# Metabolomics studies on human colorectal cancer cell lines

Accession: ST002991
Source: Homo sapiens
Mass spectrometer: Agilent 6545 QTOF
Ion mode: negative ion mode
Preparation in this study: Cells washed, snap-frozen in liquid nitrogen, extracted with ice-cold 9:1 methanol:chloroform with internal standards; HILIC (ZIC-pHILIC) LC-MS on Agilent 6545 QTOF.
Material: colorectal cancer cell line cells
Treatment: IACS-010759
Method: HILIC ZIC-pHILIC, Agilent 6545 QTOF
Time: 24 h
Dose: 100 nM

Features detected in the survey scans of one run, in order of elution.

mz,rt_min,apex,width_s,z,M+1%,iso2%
120.053,3.80,4.6e3,9,-,-,-
770.598,3.80,3.3e3,13,-,-,-
314.206,3.80,2.5e3,7,-,-,-
597.302,3.80,2.4e3,26,-,-,-
287.183,3.80,2.2e3,5,-,-,-
298.153,3.80,2.1e3,5,-,-,-
329.190,3.81,7.9e3,28,-,-,-
359.206,3.81,3.9e3,35,-,-,-
882.519,3.81,2.8e3,16,-,-,-
718.527,3.81,2.2e3,16,-,-,-
444.995,3.82,4.4e3,4,-,-,-
240.159,3.82,3.3e3,20,-,-,-
335.185,3.82,3.0e3,19,-,-,-
352.075,3.82,2.4e3,18,-,-,-
307.160,3.82,2.4e3,3,-,-,-
209.112,3.84,5.6e3,22,-,-,-
865.561,3.84,4.9e3,19,-,-,-
270.206,3.84,4.5e3,24,-,-,-
245.003,3.84,3.9e3,157,-,-,-
157.139,3.84,3.8e3,17,-,-,-
250.977,3.84,2.6e3,3,-,-,-
285.168,3.84,2.2e3,5,-,-,-
157.123,3.85,6.8e3,18,-,-,-
217.144,3.85,3.0e3,24,-,-,-
287.148,3.85,2.2e3,9,-,-,-
209.094,3.86,1.0e4,17,-,-,-
315.175,3.86,5.0e3,33,-,-,-
247.458,3.86,4.2e3,7,-,-,-
738.508,3.86,3.7e3,13,-,-,-
617.472,3.86,2.9e3,53,-,-,-
738.534,3.86,2.9e3,4,-,-,-
326.189,3.87,4.4e3,20,-,-,-
268.162,3.87,2.4e3,11,-,-,-
343.209,3.87,2.3e3,9,-,-,-
370.333,3.88,4.4e3,5,-,-,-
253.163,3.88,3.2e3,32,-,-,-
698.507,3.88,2.9e3,26,-,-,-
438.259,3.88,2.2e3,7,-,-,-
239.158,3.89,5.3e3,41,-,-,-
494.992,3.90,4.4e3,5,-,-,-
226.180,3.92,4.0e3,38,-,-,-
285.219,3.92,2.2e3,7,-,-,-
272.186,3.93,5.9e3,29,-,-,-
714.504,3.93,5.2e3,34,-,-,-
563.579,3.93,2.7e3,10,-,-,-
272.205,3.94,3.2e3,18,-,-,-
342.238,3.94,2.4e3,6,-,-,-
313.165,3.95,8.3e3,36,-,-,-
345.191,3.95,6.3e3,28,-,-,-
492.344,3.95,2.6e3,26,-,-,-
94.005,3.95,2.2e3,9,-,-,-
582.341,3.96,5.2e3,45,-,-,-
203.128,3.96,5.1e3,15,-,-,-
256.191,3.96,4.9e3,22,-,-,-
313.189,3.96,4.4e3,8,-,-,-
345.215,3.96,3.4e3,32,-,-,-
329.249,3.96,2.2e3,4,-,-,-
584.356,3.97,4.2e3,47,-,-,-
480.334,3.97,2.8e3,7,-,-,-
594.962,3.98,6.5e3,114,-,-,-
834.616,3.98,5.5e3,32,-,-,-
173.118,3.98,5.2e3,19,-,-,-
281.003,3.98,5.0e3,11,-,-,-
773.567,3.98,2.6e3,13,-,-,-
283.153,3.98,2.4e3,40,-,-,-
238.145,3.98,2.4e3,10,-,-,-
173.134,3.98,2.3e3,25,-,-,-
479.296,3.99,2.5e3,34,-,-,-
433.067,3.99,2.4e3,49,-,-,-
380.998,3.99,2.4e3,22,-,-,-
409.234,3.99,2.3e3,29,-,-,-
464.313,4.01,3.2e3,47,-,-,-
583.343,4.01,2.5e3,34,-,-,-
644.959,4.02,6.0e3,112,-,-,-
444.996,4.02,4.5e3,11,-,-,-
340.204,4.02,2.7e3,33,-,-,-
295.002,4.02,2.5e3,28,-,-,-
481.314,4.02,2.1e3,22,-,-,-
500.279,4.03,3.2e3,26,-,-,-
203.146,4.03,2.6e3,28,-,-,-
299.184,4.03,2.4e3,9,-,-,-
452.278,4.03,2.2e3,29,-,-,-
301.160,4.05,4.9e3,26,-,-,-
111.001,4.05,2.5e3,24,-,-,-
603.987,4.05,2.3e3,16,-,-,-
335.187,4.05,2.3e3,12,-,-,-
694.957,4.06,5.6e3,101,-,-,-
337.164,4.06,3.1e3,29,-,-,-
250.980,4.06,2.7e3,17,-,-,-
269.163,4.07,2.8e3,3,-,-,-
373.105,4.07,2.4e3,20,-,-,-
462.296,4.07,2.1e3,22,-,-,-
480.309,4.08,6.1e3,43,-,-,-
478.318,4.08,3.4e3,20,-,-,-
244.155,4.08,2.6e3,7,-,-,-
182.009,4.08,2.5e3,13,-,-,-
239.160,4.10,5.2e3,7,-,-,-
648.655,4.10,4.3e3,5,-,-,-
738.514,4.10,3.3e3,6,-,-,-
437.268,4.10,2.3e3,6,-,-,-
